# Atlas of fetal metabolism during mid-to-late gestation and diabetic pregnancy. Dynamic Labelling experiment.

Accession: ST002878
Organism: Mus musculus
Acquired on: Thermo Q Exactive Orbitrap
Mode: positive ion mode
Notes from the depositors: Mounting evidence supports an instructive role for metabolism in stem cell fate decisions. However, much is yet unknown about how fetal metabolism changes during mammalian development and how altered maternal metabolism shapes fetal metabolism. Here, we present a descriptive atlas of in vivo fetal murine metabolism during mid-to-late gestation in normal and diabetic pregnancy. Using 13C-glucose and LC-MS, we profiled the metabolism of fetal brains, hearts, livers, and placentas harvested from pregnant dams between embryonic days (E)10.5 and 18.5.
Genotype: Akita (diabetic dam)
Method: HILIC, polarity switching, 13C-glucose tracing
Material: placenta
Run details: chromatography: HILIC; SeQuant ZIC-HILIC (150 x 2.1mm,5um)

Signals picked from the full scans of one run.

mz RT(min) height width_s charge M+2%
239.0880 26.17 2.5e3 24 - -
112.0947 26.17 2.2e3 79 - -
625.7998 26.23 4.7e3 41 - -
212.1048 26.23 4.1e3 62 - -
718.7994 26.23 3.2e3 96 - -
689.7719 26.23 2.6e3 14 - -
272.2572 26.28 3.2e3 38 - -
990.7532 26.28 3.1e3 38 - -
530.4058 26.28 3.0e3 27 - -
143.0809 26.28 2.8e3 186 - -
128.9487 26.34 4.7e4 76 - -
128.9609 26.34 1.6e4 119 - -
866.7569 26.34 4.1e3 103 - -
169.1329 26.34 3.1e3 109 - -
163.0383 26.34 2.7e3 48 - -
412.3192 26.34 2.5e3 24 - -
158.0958 26.34 2.4e3 31 - -
261.1585 26.40 2.9e3 41 - -
102.9744 26.40 2.5e3 143 - -
332.3298 26.40 2.1e3 20 - -
813.7716 26.46 3.1e3 58 - -
848.7173 26.46 3.0e3 124 - -
398.8832 26.46 3.0e3 41 - -
327.0768 26.46 2.9e3 193 - -
552.3873 26.46 2.8e3 21 - -
403.8845 26.46 2.7e3 124 - -
132.1016 26.46 2.5e3 45 - -
537.1633 26.46 2.5e3 20 - -
280.1611 26.46 2.3e3 79 - -
130.1586 26.51 4.7e4 114 - -
234.9288 26.51 4.9e3 14 - -
314.1780 26.51 3.0e3 38 - -
154.0436 26.51 2.6e3 17 - -
225.1839 26.51 2.2e3 34 - -
128.9572 26.57 4.5e4 75 - -
321.0397 26.57 4.3e3 193 - -
623.8264 26.57 2.7e3 27 - -
135.0800 26.57 2.7e3 27 - -
202.2157 26.63 8.9e3 27 - -
466.8546 26.63 3.8e3 90 - -
238.1791 26.63 3.4e3 41 - -
226.1066 26.63 2.8e3 58 - -
97.0398 26.63 2.7e3 45 - -
117.0697 26.63 2.5e3 48 - -
573.9488 26.63 2.5e3 24 - -
452.3196 26.68 3.7e3 209 - -
990.7549 26.68 2.8e3 31 - -
128.8363 26.68 2.8e3 24 - -
124.0965 26.68 2.7e3 44 - -
128.9484 26.74 5.7e4 69 - -
102.0914 26.74 2.8e4 72 - -
274.8937 26.74 4.6e3 278 - -
188.1751 26.74 3.1e3 61 - -
462.8183 26.74 2.8e3 65 - -
194.0974 26.74 2.6e3 34 - -
319.8934 26.74 2.4e3 58 - -
123.0914 26.74 2.4e3 55 - -
121.0280 26.80 2.6e3 55 - -
371.3139 26.80 2.4e3 62 - -
262.1426 26.80 2.2e3 20 - -
304.2987 26.85 4.7e3 34 - -
546.7922 26.85 3.5e3 61 - -
88.0396 26.85 3.1e3 71 - -
103.9557 26.85 1.9e3 14 - -
124.0870 26.91 3.3e3 82 - -
168.9380 26.91 3.2e3 58 - -
112.1003 26.91 3.0e3 45 - -
128.9657 26.91 3.0e3 21 - -
112.1082 26.97 3.4e4 110 - -
213.1839 26.97 3.1e3 27 - -
612.7638 27.03 2.6e3 31 - -
482.4029 27.03 2.6e3 65 - -
195.1372 27.08 3.1e3 134 - -
824.7625 27.08 2.5e3 47 - -
102.0914 27.14 2.8e4 14 - -
672.7661 27.14 3.5e3 65 - -
552.3874 27.14 3.3e3 27 - -
150.1119 27.14 3.2e3 21 - -
136.1119 27.14 2.7e3 48 - -
288.1430 27.14 2.1e3 44 - -
212.1047 27.20 5.7e3 58 - -
350.8336 27.20 2.4e3 21 - -
128.9486 27.25 4.2e4 75 - -
866.7564 27.25 2.7e3 28 - -
140.0695 27.25 2.5e3 41 - -
112.1083 27.31 2.8e4 48 - -
650.7844 27.31 3.4e3 48 - -
117.0696 27.31 2.7e3 27 - -
694.7472 27.31 2.6e3 34 - -
213.0354 27.31 2.6e3 27 - -
128.9689 27.37 5.8e3 75 - -
506.8000 27.37 5.6e3 58 - -
612.7870 27.37 2.5e3 27 - -
251.1996 27.37 2.0e3 27 - -
466.8550 27.37 1.9e3 27 - -
102.0914 27.43 2.8e4 27 - -
188.9084 27.43 2.3e3 37 - -
179.1061 27.43 2.2e3 37 - -
120.0652 27.43 2.1e3 44 - -
200.1637 27.43 2.0e3 37 - -
475.8235 27.48 3.9e3 61 - -
240.1697 27.48 2.5e3 48 - -
128.9743 27.59 2.7e3 51 - -
930.6555 27.59 2.5e3 30 - -
398.8829 27.59 2.0e3 16 - -
90.0916 27.64 3.8e4 122 - -
174.1846 27.64 2.5e3 34 - -
566.8031 27.70 3.0e3 88 - -
166.1068 27.70 2.6e3 47 - -
